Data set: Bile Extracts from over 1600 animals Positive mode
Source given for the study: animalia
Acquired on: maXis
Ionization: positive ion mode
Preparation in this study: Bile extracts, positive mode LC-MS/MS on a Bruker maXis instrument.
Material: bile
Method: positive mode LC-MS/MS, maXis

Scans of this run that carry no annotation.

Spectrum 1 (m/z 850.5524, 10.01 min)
mz,intensity
123.110,4
146.984,100
147.984,4
164.996,6
167.975,3
441.233,4
465.244,5
575.504,20
576.508,10
577.456,4
577.516,10
597.391,4
597.484,60
598.486,24
599.501,19
600.488,10
721.476,54
722.354,4
722.481,25
723.499,18
724.491,9
780.551,76
781.469,8
781.557,35
782.432,7
782.573,48
783.506,4
783.572,12
784.581,4
788.512,13
789.465,5
789.519,5
791.537,3
848.466,4
848.532,5
848.659,37

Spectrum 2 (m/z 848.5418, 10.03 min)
mz,intensity
146.985,75
164.995,3
216.928,3
239.211,3
329.258,3
465.241,5
575.433,4
575.501,20
576.499,8
577.517,6
597.485,54
598.435,6
598.486,21
599.503,17
600.506,5
721.478,48
722.479,31
723.413,4
723.493,26
724.509,5
780.406,4
780.555,100
781.549,36
782.476,7
782.560,44
783.507,9
788.415,4
788.516,16
789.453,6
789.538,9
790.511,5

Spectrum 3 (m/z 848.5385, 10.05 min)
mz,intensity
146.984,81
158.965,4
164.994,7
239.233,3
465.220,3
478.324,4
575.437,4
575.497,15
576.487,10
576.510,10
577.525,5
578.524,3
597.317,3
597.347,3
597.484,58
598.386,3
598.486,21
599.497,14
721.370,6
721.474,46
722.393,3
722.480,21
723.500,21
724.493,10
780.421,5
780.553,100
781.562,36
782.572,28
783.503,3
783.568,11
788.420,4
788.510,20
789.525,10
790.513,4

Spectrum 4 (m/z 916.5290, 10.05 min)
mz,intensity
146.955,7
146.984,34
164.996,8
226.960,5
575.479,6
575.504,10
576.505,5
577.525,5
597.379,5
597.492,34
598.420,5
598.484,28
599.451,6
599.496,9
600.516,4
721.445,26
721.488,27
722.482,25
723.379,6
723.477,19
724.492,8
780.546,100
781.442,4
781.558,38
782.566,35
783.427,4
783.578,12
788.513,17
789.494,7
789.533,6
790.501,6
848.580,5
848.665,12
849.583,4
849.641,8
849.691,7

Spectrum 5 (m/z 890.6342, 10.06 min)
mz,intensity
107.972,4
146.956,6
146.980,4
226.952,5
246.018,4
282.193,4
407.203,4
414.978,4
601.502,4
624.511,4
649.516,4
780.528,4
780.569,4
822.327,4
822.477,10
822.644,100
823.510,13
823.649,57
824.538,5
824.648,8
825.651,5
830.519,4
832.619,4

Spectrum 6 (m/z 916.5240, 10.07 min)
mz,intensity
146.948,8
146.984,95
164.992,5
226.953,6
524.319,5
575.408,5
575.497,23
576.507,20
577.483,6
577.517,12
578.538,5
597.374,6
597.420,16
597.484,81
598.493,21
599.504,17
600.502,9
685.418,7
721.307,5
721.473,52
722.408,6
722.484,31
723.417,5
723.493,27
724.504,15
780.327,8
780.407,13
780.551,100
781.548,59
782.568,49
783.568,22
788.525,34
789.438,6
789.509,11
848.524,5
848.667,15

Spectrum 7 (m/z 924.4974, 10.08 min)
mz,intensity
146.987,6
167.982,9
184.081,13
185.999,6
226.948,3
338.930,4
504.246,4
597.462,4
745.496,6
780.560,3
788.256,4
788.512,100
789.341,4
789.392,4
789.514,43
790.492,11
790.548,9
797.524,4
856.494,4
857.466,4

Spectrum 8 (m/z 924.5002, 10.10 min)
mz,intensity
135.001,5
146.984,11
167.970,4
167.990,8
184.077,8
185.986,4
305.952,3
505.232,3
597.490,5
599.508,4
605.494,4
723.465,4
780.549,6
782.560,4
788.253,4
788.522,100
789.431,6
789.522,45
790.456,8
790.514,14
796.540,4
797.513,4
797.580,4
856.498,3
856.577,3
868.518,3

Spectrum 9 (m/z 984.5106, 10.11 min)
mz,intensity
124.939,5
146.927,5
146.985,41
226.950,5
265.248,5
597.487,46
598.469,10
599.493,17
600.484,6
721.325,5
721.424,11
721.478,46
722.381,6
722.480,25
723.489,19
724.496,10
780.318,6
780.460,26
780.554,100
781.555,58
782.561,42
783.519,11
783.560,17
784.585,5
788.526,33
789.461,9
789.525,9
832.553,6
848.516,6
848.580,6
848.665,9
849.647,5
850.602,5
914.470,6

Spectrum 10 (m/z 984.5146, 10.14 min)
mz,intensity
146.987,23
404.904,4
441.237,5
479.081,4
597.408,5
597.482,13
598.461,9
598.498,14
599.444,4
599.499,6
600.510,4
721.368,5
721.466,40
722.430,11
722.476,15
723.478,15
724.520,5
780.342,4
780.376,6
780.435,13
780.554,100
781.429,5
781.544,30
782.429,7
782.563,38
783.480,5
783.561,10
788.390,5
788.469,9
788.521,10
789.477,5
789.521,8
830.555,5
848.527,10
849.653,8

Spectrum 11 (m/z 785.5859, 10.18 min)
mz,intensity
146.985,30
167.984,5
184.076,100
185.078,4
325.210,3
439.222,4
504.247,6
577.520,6
578.526,5
598.487,5
599.502,11
600.509,7
723.506,8
724.492,5
782.570,9
783.567,5

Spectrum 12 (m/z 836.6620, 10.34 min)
mz,intensity
146.984,17
158.967,4
164.999,3
184.071,30
185.993,4
226.954,4
268.961,3
329.248,3
430.910,3
463.211,3
484.321,4
575.500,7
597.455,4
597.490,7
598.513,3
628.522,5
633.470,3
649.461,3
650.486,5
650.538,3
651.515,5
721.465,10
722.486,4
773.516,5
774.487,5
780.473,4
780.554,16
781.544,6
782.558,3
832.522,3
833.556,3
833.613,6
836.657,100

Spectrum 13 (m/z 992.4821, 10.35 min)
mz,intensity
158.973,9
666.483,5
780.525,9
781.582,5
783.576,5
784.497,5
784.573,8
788.377,11
788.516,100
789.350,6
789.527,40
790.484,6
790.525,11
791.432,5
856.584,6

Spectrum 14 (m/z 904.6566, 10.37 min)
mz,intensity
146.980,8
195.091,5
216.926,4
226.957,5
241.191,4
296.971,4
341.298,4
364.993,4
475.404,4
597.485,10
623.541,4
651.541,4
721.500,7
780.546,19
781.495,4
782.519,7
782.571,5
783.565,6
788.526,5
789.536,7
832.589,6
833.585,5
836.500,11
836.657,100
837.605,22
837.665,53
838.207,4
838.565,5
838.652,20
839.645,4
858.655,4

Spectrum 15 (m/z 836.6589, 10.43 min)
mz,intensity
146.987,4
165.000,2
184.074,7
226.946,2
264.246,1
340.328,1
360.986,1
442.108,1
465.184,1
575.411,2
575.506,2
576.518,2
597.423,1
597.490,5
599.480,1
649.515,2
650.521,4
651.518,1
652.530,1
652.595,1
704.637,1
721.404,1
721.486,3
722.482,1
774.518,3
778.606,1
780.554,3
781.545,1
782.534,1
795.487,1
832.525,1
832.580,2
833.613,2
836.662,100

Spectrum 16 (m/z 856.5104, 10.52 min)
mz,intensity
135.007,5
146.984,6
167.986,7
226.955,4
329.251,3
439.217,4
443.249,5
504.241,8
508.272,4
601.487,3
673.492,3
673.537,4
788.282,4
788.513,100
789.355,4
789.459,14
789.524,46
790.526,15
791.553,4
797.521,3
856.506,4

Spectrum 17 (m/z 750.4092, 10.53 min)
mz,intensity
184.060,4
194.167,4
202.160,4
202.999,4
209.163,4
226.955,4
269.258,4
361.268,8
362.269,7
392.301,4
604.534,4
605.520,6
616.545,11
693.355,5
694.516,7
695.288,4
709.285,20
709.377,100
709.482,4
710.252,4
710.320,9
710.385,48
711.211,7
711.288,6
711.378,54
712.315,5
712.388,21

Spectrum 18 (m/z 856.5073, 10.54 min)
mz,intensity
146.981,8
167.986,5
185.984,6
226.954,5
439.220,5
469.248,4
482.226,3
504.251,9
505.266,3
788.260,4
788.308,6
788.526,100
789.519,39
790.533,10
791.559,4

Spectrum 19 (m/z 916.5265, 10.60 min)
mz,intensity
115.082,4
146.960,11
146.982,65
158.962,4
164.992,10
184.074,4
223.041,3
263.189,3
270.963,3
321.254,4
441.238,6
524.326,6
575.288,4
575.502,14
576.505,6
577.513,15
597.431,16
597.487,50
598.429,7
598.486,26
599.508,14
600.500,6
721.478,66
722.490,25
723.488,26
724.476,7
780.342,5
780.552,100
781.555,50
782.502,13
782.570,51
783.548,12
784.575,4
788.505,13
789.531,10
848.466,4

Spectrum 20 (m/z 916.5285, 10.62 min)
mz,intensity
146.983,81
148.989,6
164.987,5
206.045,4
226.950,4
465.247,9
502.333,5
524.304,4
575.500,15
576.530,4
577.507,9
597.385,7
597.482,64
598.483,21
599.398,9
599.499,20
600.444,4
600.514,5
721.270,4
721.329,8
721.479,45
722.477,32
723.454,12
723.505,19
724.489,8
780.349,6
780.424,12
780.545,100
781.274,4
781.553,52
782.450,11
782.563,47
783.495,5
783.570,22
788.506,8
789.525,5

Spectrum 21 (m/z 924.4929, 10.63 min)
mz,intensity
158.968,4
167.988,6
184.072,11
226.930,3
226.955,6
270.959,3
325.211,5
329.247,7
486.303,3
504.233,4
599.494,4
721.471,5
729.479,3
780.551,7
784.508,4
788.279,6
788.362,4
788.518,100
789.342,5
789.521,46
790.474,7
790.520,14
791.425,4
791.535,4
924.491,3

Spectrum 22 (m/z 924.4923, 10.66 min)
mz,intensity
146.953,4
167.983,4
185.991,9
315.122,4
322.969,4
329.239,4
439.217,11
440.215,3
504.250,8
781.579,4
782.560,6
788.352,6
788.518,100
789.342,4
789.514,43
790.449,5
790.513,19
791.510,3
792.964,3

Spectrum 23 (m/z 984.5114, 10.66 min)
mz,intensity
146.969,13
146.985,24
226.960,6
440.227,6
526.302,4
575.483,4
575.519,9
576.493,6
597.390,5
597.491,20
599.488,14
721.380,4
721.475,27
722.426,8
722.470,17
723.500,10
724.504,7
780.440,15
780.555,100
781.400,8
781.470,16
781.549,47
782.468,7
782.559,38
783.554,12
788.449,9
788.525,15
789.538,8
848.508,4
848.555,12
849.498,5
849.555,7
851.571,6
851.656,4

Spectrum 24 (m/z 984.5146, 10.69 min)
mz,intensity
121.104,5
146.984,23
164.991,5
226.952,4
465.233,4
482.253,5
597.486,27
598.465,9
599.511,5
721.355,5
721.420,13
721.471,41
722.482,19
723.445,8
723.499,9
780.338,4
780.391,5
780.552,100
781.342,7
781.417,5
781.557,47
782.468,5
782.568,41
783.573,17
784.558,8
788.306,4
788.469,7
788.529,13
789.426,5
789.539,7
848.527,11
849.469,5
850.584,5
850.647,5
850.699,8
851.573,4

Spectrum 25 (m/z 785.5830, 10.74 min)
mz,intensity
146.983,27
167.980,5
184.075,100
185.078,5
185.989,5
439.215,4
504.244,5
576.507,3
577.511,9
598.445,3
598.485,5
599.493,10
600.503,7
723.483,6
724.491,4
782.567,7
783.566,7

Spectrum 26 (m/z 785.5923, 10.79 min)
mz,intensity
146.985,33
167.983,7
184.075,100
185.077,7
185.994,4
329.248,3
439.217,5
504.255,4
576.508,4
577.496,5
578.523,5
598.491,7
599.499,13
600.505,8
723.495,12
724.513,4
782.566,9
783.570,6

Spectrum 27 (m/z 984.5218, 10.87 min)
mz,intensity
97.069,6
146.954,5
146.983,28
158.969,6
226.951,13
252.942,6
294.936,5
575.512,14
577.531,7
597.431,8
597.498,17
598.486,6
599.510,6
721.406,7
721.479,24
722.491,18
723.485,16
780.555,100
781.552,36
782.560,51
783.557,16
783.615,5
784.540,6
788.359,8
788.524,11
849.559,5
850.499,13
850.578,7
850.668,41
851.633,11
851.692,13
852.660,6

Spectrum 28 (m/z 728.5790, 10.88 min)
mz,intensity
158.962,6
184.058,5
184.080,7
660.286,5
660.421,8
660.591,100
661.530,19
661.588,49
662.599,20
663.619,6
664.589,5
685.305,5
685.426,17
686.332,6
686.398,5
686.435,7

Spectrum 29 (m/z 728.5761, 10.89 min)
mz,intensity
158.967,3
184.074,9
230.075,3
612.394,3
660.589,100
661.388,3
661.531,10
661.590,41
662.587,15
663.618,4
685.440,14
686.426,7

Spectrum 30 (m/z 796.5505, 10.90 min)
mz,intensity
146.981,4
167.981,5
184.065,5
185.980,7
226.954,5
491.237,4
612.501,5
660.339,4
660.585,100
661.527,10
661.596,30
662.596,6
663.571,4
721.468,4
794.473,5
794.693,4

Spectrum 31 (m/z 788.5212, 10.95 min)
mz,intensity
124.940,5
164.006,5
167.983,15
176.991,4
184.075,90
185.079,7
185.991,15
186.066,3
325.211,6
329.240,7
439.180,4
439.222,17
440.225,3
443.241,6
461.206,3
504.242,16
505.256,4
508.280,4
627.544,3
649.470,3
649.507,3
656.600,5
745.482,6
788.518,100

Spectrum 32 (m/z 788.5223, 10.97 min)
mz,intensity
146.984,7
164.015,5
167.984,16
184.075,94
185.082,8
185.990,9
325.214,4
327.226,3
329.247,10
439.220,15
440.188,3
440.219,4
443.246,5
504.241,9
508.279,7
649.518,4
656.602,6
747.488,4
788.522,100

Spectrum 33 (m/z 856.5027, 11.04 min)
mz,intensity
143.075,3
146.967,4
167.984,7
185.994,8
226.953,9
440.234,4
504.243,11
788.334,4
788.393,10
788.517,100
789.328,3
789.409,8
789.513,42
790.394,4
790.495,10
791.462,3
791.540,5
799.523,3
852.697,7
853.634,4

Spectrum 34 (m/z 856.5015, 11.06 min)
mz,intensity
146.987,6
167.983,9
169.988,3
185.992,5
244.978,4
325.209,5
329.232,5
330.223,3
439.219,6
482.266,8
504.249,9
601.533,4
673.487,4
686.555,6
730.456,3
788.257,4
788.309,5
788.398,15
788.513,100
789.513,63
790.464,7
790.540,11
791.546,5
797.499,5
852.707,6
853.636,4
854.694,4

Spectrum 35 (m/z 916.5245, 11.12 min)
mz,intensity
146.982,49
164.989,5
226.951,6
465.242,3
575.400,5
575.504,16
576.477,5
576.511,9
577.522,7
597.399,5
597.484,56
598.485,13
599.349,4
599.480,8
721.476,49
722.353,5
722.434,12
722.484,21
723.401,7
723.483,25
724.455,5
724.496,8
780.369,6
780.422,6
780.548,100
781.530,32
781.563,33
782.561,40
783.450,6
783.568,15
788.486,4
850.532,5
850.661,21
851.679,14
851.736,3
852.677,5

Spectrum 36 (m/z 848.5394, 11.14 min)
mz,intensity
146.984,100
164.998,11
188.014,6
263.235,3
441.236,6
465.242,4
524.298,4
526.338,3
575.494,19
576.503,8
577.477,4
577.531,6
578.518,4
597.315,3
597.357,3
597.479,50
598.475,24
599.492,14
600.418,4
600.500,7
721.378,6
721.474,54
722.486,20
723.370,3
723.483,16
724.488,5
780.550,84
781.551,42
782.388,3
782.568,38
783.573,12
784.569,5
788.483,5
789.516,3

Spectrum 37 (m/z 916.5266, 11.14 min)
mz,intensity
107.086,5
146.933,4
146.983,54
164.989,4
441.244,5
465.034,4
465.240,6
575.501,11
576.504,9
577.511,6
597.482,34
598.485,18
599.497,19
721.278,5
721.388,5
721.475,40
722.397,7
722.433,12
722.488,20
723.499,11
724.468,7
724.513,6
780.319,5
780.404,5
780.550,100
781.463,5
781.559,42
782.432,6
782.553,44
783.514,8
783.569,11
788.516,6
789.509,6
850.663,18
851.641,7
851.689,10

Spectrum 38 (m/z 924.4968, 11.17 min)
mz,intensity
146.988,12
158.966,11
226.957,7
443.218,5
482.251,5
504.211,5
504.246,10
651.565,5
745.477,6
781.559,6
788.295,7
788.516,100
789.412,10
789.490,32
789.520,33
790.453,5
790.525,22
852.703,6
853.639,7
857.501,6

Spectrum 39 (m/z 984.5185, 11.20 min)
mz,intensity
133.975,6
146.986,36
575.496,15
577.527,5
597.487,30
598.471,5
599.471,14
655.384,6
721.407,24
721.471,41
722.497,12
723.479,18
725.480,9
780.316,8
780.464,25
780.554,100
781.458,16
781.558,47
782.453,7
782.562,65
783.572,15
785.546,5
788.450,5
788.519,10
789.528,5
848.535,6
850.515,7
850.685,15
851.673,15
912.698,5
912.812,6

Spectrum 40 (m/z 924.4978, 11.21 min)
mz,intensity
146.984,8
167.977,5
185.995,12
226.950,5
314.955,4
331.009,5
403.278,4
500.306,6
504.239,5
504.269,7
597.487,6
780.545,7
783.571,6
788.358,7
788.510,100
789.270,4
789.522,49
790.466,7
790.534,20
852.686,6
856.500,6
